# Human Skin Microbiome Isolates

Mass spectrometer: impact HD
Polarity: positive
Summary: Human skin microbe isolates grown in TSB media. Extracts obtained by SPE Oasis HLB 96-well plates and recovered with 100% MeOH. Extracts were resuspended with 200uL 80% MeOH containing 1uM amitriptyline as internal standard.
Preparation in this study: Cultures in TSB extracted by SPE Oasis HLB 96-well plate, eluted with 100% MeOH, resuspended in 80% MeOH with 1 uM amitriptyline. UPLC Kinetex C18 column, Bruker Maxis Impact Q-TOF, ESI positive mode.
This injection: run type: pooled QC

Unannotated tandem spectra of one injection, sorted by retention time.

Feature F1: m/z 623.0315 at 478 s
-----
269.9236: 4.7
287.9349: 4.0
289.9312: 7.2
290.9146: 5.0
329.9472: 4.0
331.9431: 11.1
351.9510: 9.7
353.9453: 5.2
391.9693: 4.4
393.9637: 18.0
395.9577: 3.8
413.9702: 14.8
415.9663: 13.2
455.9827: 19.4
457.9776: 6.6
475.9903: 21.8
477.9859: 37.2
478.9866: 3.9
540.0040: 97.1
541.0059: 10.2
558.0146: 32.3
623.0310: 100.0
-----

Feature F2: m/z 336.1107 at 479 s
-----
83.0519: 5.1
134.0669: 5.2
308.0764: 16.4
336.1108: 100.0
-----

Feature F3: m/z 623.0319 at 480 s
-----
287.9355: 3.7
289.9300: 5.0
331.9418: 11.8
351.9509: 6.0
393.9630: 22.8
413.9713: 12.2
415.9668: 10.3
455.9842: 14.3
457.9749: 5.2
475.9893: 20.5
477.9846: 32.7
478.9857: 4.6
540.0038: 85.3
541.0075: 9.3
558.0142: 27.1
623.0317: 100.0
-----

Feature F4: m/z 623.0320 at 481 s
-----
289.9301: 4.8
331.9413: 9.5
351.9512: 6.9
353.9459: 4.3
373.9540: 3.5
393.9634: 17.7
395.9602: 4.1
413.9697: 11.5
415.9663: 11.9
455.9808: 15.6
457.9812: 5.6
475.9906: 15.1
477.9869: 29.1
540.0043: 78.5
541.0080: 8.3
558.0165: 27.2
623.0309: 100.0
-----

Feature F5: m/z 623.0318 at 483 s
-----
287.9360: 3.7
289.9323: 4.9
290.9142: 3.5
329.9467: 4.0
331.9437: 9.7
351.9507: 5.7
353.9473: 3.9
391.9647: 3.6
393.9632: 14.0
413.9697: 9.4
415.9669: 10.7
455.9830: 13.2
457.9795: 6.2
475.9911: 13.8
477.9850: 28.7
478.9809: 3.8
540.0038: 84.1
541.0043: 10.0
558.0142: 27.8
623.0327: 100.0
-----

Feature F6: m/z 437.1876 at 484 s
-----
184.8653: 7.2
267.1062: 5.5
303.1131: 7.6
435.2008: 6.7
437.1880: 100.0
-----

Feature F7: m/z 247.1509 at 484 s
-----
83.0260: 3.0
107.0306: 8.0
120.0531: 3.9
124.0590: 100.0
125.0627: 4.0
148.0623: 17.4
165.0900: 12.5
-----

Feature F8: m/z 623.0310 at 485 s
-----
287.9343: 4.0
289.9299: 5.6
331.9430: 13.4
333.9403: 3.9
349.9566: 4.5
351.9505: 10.1
353.9480: 5.6
393.9638: 21.5
395.9612: 4.2
413.9688: 14.0
415.9650: 14.2
416.9521: 4.1
455.9835: 18.1
457.9787: 6.5
475.9870: 20.0
477.9858: 31.0
478.9904: 4.5
540.0039: 91.9
541.0073: 8.8
558.0142: 29.8
559.0155: 4.9
623.0322: 100.0
-----

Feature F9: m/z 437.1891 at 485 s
-----
237.0890: 6.0
303.1077: 6.4
377.1460: 4.8
435.1971: 5.7
437.1884: 100.0
-----

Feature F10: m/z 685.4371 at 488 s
-----
683.4149: 4.5
685.4350: 100.0
-----

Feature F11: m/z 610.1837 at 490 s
-----
149.0201: 13.7
156.9764: 7.8
167.0312: 27.8
221.0648: 29.6
239.0786: 41.7
240.0796: 10.3
241.0754: 7.0
266.9813: 9.6
284.9973: 44.2
285.9983: 8.8
299.0513: 42.6
300.0497: 10.2
303.0059: 8.5
344.9763: 8.6
355.0601: 100.0
356.0599: 32.5
357.0562: 16.4
400.9751: 10.3
415.0268: 7.2
418.9869: 10.5
437.1917: 7.2
489.0568: 7.8
-----

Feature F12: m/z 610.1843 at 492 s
-----
73.0115: 12.0
147.0398: 11.1
149.0213: 19.5
167.0329: 27.8
221.0650: 13.2
225.0242: 14.9
239.0799: 58.1
240.0831: 7.1
266.9847: 9.3
281.0411: 6.9
284.9966: 55.4
285.9929: 15.3
299.0489: 36.3
300.0475: 15.1
344.9666: 14.2
355.0607: 100.0
356.0604: 53.8
357.0610: 26.2
373.0671: 6.9
400.9787: 10.7
418.9869: 18.2
437.1841: 8.3
-----

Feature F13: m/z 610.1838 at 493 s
-----
73.0108: 7.1
149.0205: 14.9
167.0327: 24.1
221.0682: 13.7
225.0261: 6.4
239.0781: 46.4
240.0782: 8.1
266.9831: 8.2
281.0392: 11.5
284.9966: 45.4
285.9960: 11.3
299.0509: 33.7
300.0477: 8.2
301.0485: 8.1
355.0596: 100.0
356.0599: 38.0
357.0587: 17.0
400.9743: 11.6
415.0277: 7.9
418.9883: 20.8
419.9927: 6.6
420.9871: 6.1
-----

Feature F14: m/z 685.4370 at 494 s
-----
619.5366: 0.5
685.4372: 100.0
-----

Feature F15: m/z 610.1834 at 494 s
-----
73.0112: 7.7
149.0201: 14.4
167.0324: 18.9
175.0132: 6.5
221.0664: 27.1
239.0780: 51.6
240.0784: 10.1
268.9585: 5.7
281.0352: 7.0
284.9966: 41.5
286.0004: 7.4
299.0485: 37.2
300.0484: 13.0
303.0087: 6.6
355.0600: 100.0
356.0594: 28.0
357.0592: 23.1
373.0781: 5.8
400.9753: 8.2
415.0347: 7.3
418.9879: 14.7
437.1895: 5.9
-----

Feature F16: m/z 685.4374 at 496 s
-----
685.4374: 100.0
-----

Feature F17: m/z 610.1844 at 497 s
-----
73.0121: 6.4
149.0199: 13.3
167.0322: 20.2
168.0356: 8.1
221.0675: 13.6
239.0787: 51.4
240.0825: 15.2
266.9865: 12.5
281.0389: 14.8
284.9956: 46.9
285.9991: 12.9
286.9947: 13.0
299.0497: 31.4
300.0480: 9.0
344.9688: 9.4
355.0609: 100.0
356.0592: 34.4
357.0591: 18.1
400.9790: 10.0
415.0316: 9.8
418.9914: 12.0
419.9933: 10.1
-----

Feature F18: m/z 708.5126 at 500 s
-----
158.9385: 6.7
196.9727: 6.1
216.9057: 6.9
226.9358: 7.4
439.1967: 8.8
440.2062: 7.9
495.2638: 88.9
496.2602: 23.2
551.3262: 100.0
552.3306: 45.2
553.3319: 9.1
607.3930: 97.6
608.3928: 46.6
609.3961: 9.7
663.4551: 58.2
664.4557: 29.7
665.4731: 9.0
705.4588: 5.5
705.5133: 5.9
-----

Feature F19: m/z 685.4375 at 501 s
-----
685.4377: 100.0
-----

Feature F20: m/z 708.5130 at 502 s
-----
64.9415: 4.1
158.9397: 3.7
216.9062: 4.0
311.2837: 4.3
363.1739: 3.8
437.1904: 5.0
439.1979: 19.3
440.1985: 4.9
495.2635: 100.0
496.2709: 32.3
497.2693: 11.3
551.3252: 94.7
552.3316: 31.7
553.3338: 5.5
607.3943: 84.5
608.3951: 33.8
609.4033: 10.7
663.4543: 69.6
664.4589: 35.4
665.4601: 10.2
-----

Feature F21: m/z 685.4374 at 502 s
-----
685.4373: 100.0
-----

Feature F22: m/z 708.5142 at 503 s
-----
64.9414: 3.4
158.9397: 3.8
200.9340: 3.0
439.2051: 8.7
440.2025: 4.7
495.2631: 74.8
496.2684: 23.3
497.2639: 4.3
551.3272: 100.0
552.3302: 29.5
553.3298: 9.1
607.3917: 87.8
608.3969: 32.8
609.4052: 8.4
663.4573: 63.0
664.4583: 29.5
665.4583: 3.5
-----

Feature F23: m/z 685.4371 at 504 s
-----
685.4373: 100.0
-----

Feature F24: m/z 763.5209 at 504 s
-----
101.0398: 100.0
102.0434: 10.7
102.0976: 6.4
226.9353: 5.1
363.1712: 4.8
495.2613: 11.2
551.3259: 6.9
552.3134: 6.2
607.3959: 10.6
663.4620: 5.6
-----

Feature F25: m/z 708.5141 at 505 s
-----
196.9737: 4.0
437.1857: 5.5
439.1995: 18.7
440.2027: 4.3
495.2619: 91.0
496.2653: 25.1
497.2649: 9.0
551.3243: 95.4
552.3306: 54.9
553.3283: 5.0
607.3937: 100.0
608.3964: 38.9
609.4041: 4.4
663.4536: 83.4
664.4567: 19.9
665.4661: 7.7
705.3773: 4.5
-----

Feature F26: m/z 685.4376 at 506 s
-----
685.4373: 100.0
-----

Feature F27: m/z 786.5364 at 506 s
-----
105.0389: 11.6
122.0683: 20.3
123.0668: 6.3
124.0593: 100.0
125.0638: 8.9
194.9846: 3.8
439.1993: 4.2
495.2622: 24.1
496.2621: 8.0
551.3264: 34.1
552.3310: 12.8
607.3900: 46.5
608.3939: 19.5
609.3990: 7.0
663.4556: 36.0
664.4584: 16.2
784.1191: 5.5
-----

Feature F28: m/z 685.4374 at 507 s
-----
685.4375: 100.0
-----

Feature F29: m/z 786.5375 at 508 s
-----
105.0405: 10.2
122.0685: 12.6
124.0591: 100.0
226.9302: 3.1
439.1929: 4.6
495.2606: 30.1
496.2706: 7.3
551.3263: 25.6
552.3290: 11.7
607.3876: 30.8
608.3926: 16.5
609.3962: 4.0
663.4524: 24.2
664.4568: 8.9
665.4649: 5.9
783.2020: 3.2
784.1089: 3.1
784.5490: 3.0
-----

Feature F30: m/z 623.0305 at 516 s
-----
125.9641: 4.4
291.9264: 4.6
309.9402: 4.7
311.9383: 4.2
329.9467: 5.9
331.9428: 12.4
333.9384: 5.3
351.9528: 6.5
353.9474: 5.2
373.9565: 4.0
393.9622: 20.5
395.9603: 4.4
413.9699: 12.3
415.9664: 8.3
455.9854: 17.9
475.9896: 16.7
477.9862: 39.2
540.0050: 100.0
541.0058: 13.4
558.0148: 25.8
559.0131: 6.2
623.0316: 99.9
-----

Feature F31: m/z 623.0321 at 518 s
-----
125.9644: 3.9
247.9162: 5.6
287.9327: 4.4
289.9297: 9.1
291.9277: 5.5
331.9414: 9.8
333.9425: 4.4
351.9542: 9.0
353.9425: 3.9
373.9523: 3.8
393.9619: 15.8
395.9623: 3.9
413.9720: 18.1
415.9655: 13.3
455.9832: 18.6
457.9791: 5.6
475.9888: 19.4
477.9842: 26.7
540.0027: 82.6
541.0051: 9.4
558.0151: 31.0
623.0325: 100.0
-----

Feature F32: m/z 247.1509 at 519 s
-----
83.0266: 6.1
107.0309: 10.0
124.0588: 100.0
125.0608: 7.1
148.0617: 24.3
165.0904: 10.1
-----

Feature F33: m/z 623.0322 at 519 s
-----
247.9155: 3.7
287.9343: 4.9
329.9452: 3.7
331.9425: 7.3
351.9495: 6.4
353.9447: 5.2
393.9642: 19.1
395.9604: 4.7
413.9720: 8.5
415.9647: 11.9
455.9798: 13.9
475.9891: 19.3
477.9844: 34.8
478.9800: 4.4
540.0040: 81.0
541.0027: 6.1
558.0142: 29.4
623.0313: 100.0
-----

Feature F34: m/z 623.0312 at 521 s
-----
269.9244: 4.1
287.9373: 4.5
289.9286: 9.4
292.9076: 4.7
331.9419: 11.8
349.9553: 4.5
351.9508: 8.2
371.9602: 4.2
391.9695: 4.3
393.9630: 25.2
413.9702: 15.8
415.9658: 18.3
455.9837: 24.1
457.9794: 5.7
475.9883: 17.5
477.9870: 34.9
478.9842: 4.8
540.0039: 91.0
541.0089: 12.1
558.0165: 29.7
559.0119: 4.9
623.0314: 100.0
-----

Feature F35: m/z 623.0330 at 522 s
-----
291.9252: 4.1
311.9345: 4.5
329.9444: 4.5
331.9428: 10.6
351.9536: 7.0
373.9531: 4.7
391.9656: 3.8
393.9619: 19.1
395.9559: 4.6
413.9705: 14.4
415.9668: 10.5
455.9808: 16.4
457.9792: 5.8
475.9867: 15.2
477.9862: 35.0
540.0052: 84.0
541.0043: 12.5
558.0158: 18.5
620.7104: 3.8
623.0305: 100.0
-----

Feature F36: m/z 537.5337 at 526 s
-----
90.9441: 6.8
158.9412: 4.4
226.9357: 4.1
256.2502: 5.2
281.2814: 19.9
282.2667: 100.0
283.2681: 24.0
284.2787: 3.6
299.2944: 17.0
311.2864: 3.7
535.3245: 3.9
-----

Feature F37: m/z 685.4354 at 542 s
-----
90.9440: 8.8
158.9416: 7.8
226.9327: 9.7
437.1953: 3.8
683.4369: 4.2
685.4372: 100.0
-----

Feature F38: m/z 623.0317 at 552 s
-----
269.9221: 3.6
289.9320: 5.8
311.9359: 3.6
329.9474: 4.1
331.9439: 8.6
333.9393: 3.6
351.9521: 7.4
353.9466: 3.7
373.9521: 3.8
393.9638: 17.8
413.9710: 13.1
415.9666: 11.1
455.9829: 16.6
457.9799: 5.9
475.9887: 18.8
477.9843: 31.1
540.0036: 88.4
541.0060: 8.9
558.0159: 27.0
623.0322: 100.0
-----

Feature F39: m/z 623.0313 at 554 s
-----
226.9333: 3.7
269.9233: 5.2
289.9315: 5.7
290.9160: 4.1
309.9390: 3.8
331.9428: 14.1
351.9518: 7.0
353.9481: 5.3
393.9636: 20.7
413.9678: 9.2
415.9657: 14.0
455.9825: 16.3
457.9816: 4.9
475.9899: 19.7
477.9854: 38.1
478.9789: 4.7
540.0038: 93.0
541.0059: 12.1
558.0138: 29.5
623.0320: 100.0
-----

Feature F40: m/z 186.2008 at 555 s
-----
74.0605: 17.2
142.1318: 4.4
158.1689: 4.7
186.2008: 100.0
-----

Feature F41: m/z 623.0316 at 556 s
-----
226.9339: 7.1
289.9311: 5.2
291.9267: 6.5
331.9432: 14.5
333.9404: 4.0
351.9515: 7.5
352.9355: 3.9
353.9477: 5.6
373.9568: 3.9
393.9622: 19.6
413.9708: 14.0
415.9675: 12.5
455.9830: 17.2
457.9785: 7.1
475.9902: 20.9
477.9850: 33.8
478.9813: 4.0
540.0032: 85.7
541.0071: 11.2
558.0173: 23.9
623.0314: 100.0
-----

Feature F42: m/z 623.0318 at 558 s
-----
269.9231: 4.0
287.9359: 4.0
289.9305: 6.0
290.9155: 4.0
331.9422: 10.6
351.9511: 7.4
373.9552: 3.8
393.9634: 17.6
395.9569: 4.9
413.9709: 11.8
415.9639: 10.4
455.9846: 14.2
457.9792: 6.0
475.9906: 18.6
477.9845: 30.3
540.0041: 87.2
541.0067: 12.1
558.0151: 31.6
623.0317: 100.0
-----

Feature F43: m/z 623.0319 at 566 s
-----
125.9642: 4.7
269.9222: 4.5
287.9352: 4.1
289.9303: 7.7
290.9153: 4.8
331.9440: 11.5
351.9500: 9.1
353.9460: 4.4
393.9639: 20.3
395.9594: 4.2
413.9712: 14.4
415.9666: 12.8
455.9829: 18.2
457.9790: 6.5
475.9899: 19.0
477.9855: 36.5
478.9845: 4.3
540.0036: 97.8
541.0079: 11.3
558.0141: 31.4
559.0173: 4.5
623.0318: 100.0
-----

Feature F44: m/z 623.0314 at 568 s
-----
269.9233: 4.2
287.9352: 4.0
289.9305: 6.2
290.9142: 4.0
291.9253: 3.8
331.9427: 12.2
333.9383: 4.1
351.9514: 8.4
353.9453: 4.4
373.9568: 3.8
393.9630: 22.3
395.9594: 3.9
413.9700: 14.9
415.9644: 13.8
455.9835: 19.8
457.9781: 5.5
475.9897: 23.3
477.9843: 35.6
540.0037: 95.1
541.0065: 9.7
558.0144: 32.0
623.0314: 100.0
-----

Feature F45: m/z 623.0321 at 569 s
-----
287.9343: 3.9
289.9307: 7.3
329.9473: 4.2
331.9426: 11.9
351.9500: 6.9
353.9475: 4.7
393.9643: 19.7
413.9703: 12.0
415.9658: 14.7
455.9835: 18.9
457.9789: 5.7
475.9896: 18.3
477.9858: 34.5
478.9829: 3.8
540.0045: 92.8
541.0075: 11.2
558.0153: 29.0
623.0319: 100.0
-----

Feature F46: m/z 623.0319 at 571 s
-----
287.9354: 3.8
289.9315: 6.1
331.9431: 10.4
333.9393: 3.8
351.9521: 6.9
353.9466: 4.5
393.9629: 19.4
395.9583: 3.9
413.9699: 12.3
415.9657: 12.4
455.9822: 17.8
457.9786: 4.8
475.9892: 20.5
477.9846: 33.7
540.0039: 87.9
541.0065: 9.8
558.0145: 28.8
623.0314: 100.0
-----

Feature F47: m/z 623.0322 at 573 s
-----
289.9310: 6.3
331.9436: 9.7
351.9505: 7.8
393.9631: 19.9
395.9589: 3.7
413.9704: 11.8
415.9659: 11.7
455.9825: 17.5
457.9779: 6.0
475.9887: 18.2
477.9849: 32.3
540.0038: 83.8
541.0070: 9.8
558.0153: 28.5
623.0314: 100.0
-----

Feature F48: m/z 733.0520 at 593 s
-----
115.0079: 4.2
130.9750: 20.9
148.9877: 20.3
166.9995: 11.3
377.0083: 34.8
386.0152: 8.7
397.0218: 5.1
602.0224: 6.2
622.0281: 59.8
623.0291: 10.6
644.0106: 100.0
645.0128: 9.7
-----

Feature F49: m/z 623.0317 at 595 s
-----
269.9233: 4.1
287.9348: 4.1
289.9304: 5.9
290.9144: 3.9
291.9257: 3.7
329.9482: 4.3
331.9436: 11.1
351.9513: 7.2
353.9467: 4.2
373.9561: 3.7
393.9634: 20.3
395.9596: 4.1
413.9705: 12.7
415.9659: 12.6
455.9826: 18.4
457.9780: 6.1
475.9897: 21.8
477.9849: 36.9
540.0040: 91.5
541.0068: 9.8
558.0157: 29.8
623.0315: 100.0
-----

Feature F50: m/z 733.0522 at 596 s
-----
115.0076: 6.5
130.9749: 18.8
148.9884: 14.1
166.9999: 9.4
377.0078: 33.1
386.0120: 6.1
397.0197: 4.8
602.0244: 5.8
622.0297: 60.1
623.0320: 8.6
644.0106: 100.0
645.0129: 10.5
-----

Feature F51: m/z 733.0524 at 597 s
-----
115.0081: 6.8
130.9746: 21.3
148.9888: 19.0
167.0003: 13.8
377.0098: 35.7
386.0118: 10.9
602.0225: 6.5
622.0292: 67.0
623.0294: 10.9
644.0111: 100.0
645.0126: 13.9
-----

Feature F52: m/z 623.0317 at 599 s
-----
269.9216: 4.3
289.9306: 7.3
290.9147: 3.9
291.9266: 4.0
329.9472: 3.7
331.9439: 11.6
351.9504: 8.4
353.9483: 3.7
373.9562: 4.3
393.9632: 22.0
395.9588: 3.7
413.9703: 12.9
415.9659: 14.1
455.9826: 18.5
457.9789: 5.7
475.9893: 22.2
477.9850: 36.9
478.9842: 3.9
540.0036: 94.3
541.0061: 10.6
558.0150: 30.1
623.0316: 100.0
-----

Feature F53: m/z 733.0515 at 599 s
-----
112.9623: 3.4
115.0077: 8.4
130.9749: 25.0
148.9871: 15.3
167.0002: 11.4
377.0083: 33.4
386.0155: 13.2
397.0228: 5.5
602.0194: 5.9
622.0295: 62.0
623.0317: 7.7
641.0010: 3.4
644.0118: 100.0
645.0129: 12.8
-----

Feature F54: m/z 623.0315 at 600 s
-----
125.9635: 3.9
269.9228: 4.1
289.9302: 6.2
290.9143: 4.0
291.9264: 3.7
331.9443: 9.2
333.9385: 3.8
351.9511: 8.0
353.9464: 4.3
373.9551: 4.1
393.9631: 22.4
413.9704: 13.6
415.9664: 13.6
455.9826: 18.5
457.9778: 5.2
475.9895: 20.1
477.9846: 34.1
478.9841: 4.0
540.0037: 88.5
541.0065: 9.3
558.0150: 27.7
623.0311: 100.0
-----

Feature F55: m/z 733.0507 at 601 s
-----
115.0079: 8.1
130.9746: 21.0
148.9872: 13.8
166.9990: 10.9
377.0080: 32.0
386.0131: 9.2
602.0208: 6.7
622.0286: 51.3
623.0317: 6.3
641.0025: 3.2
644.0108: 100.0
645.0106: 8.7
-----
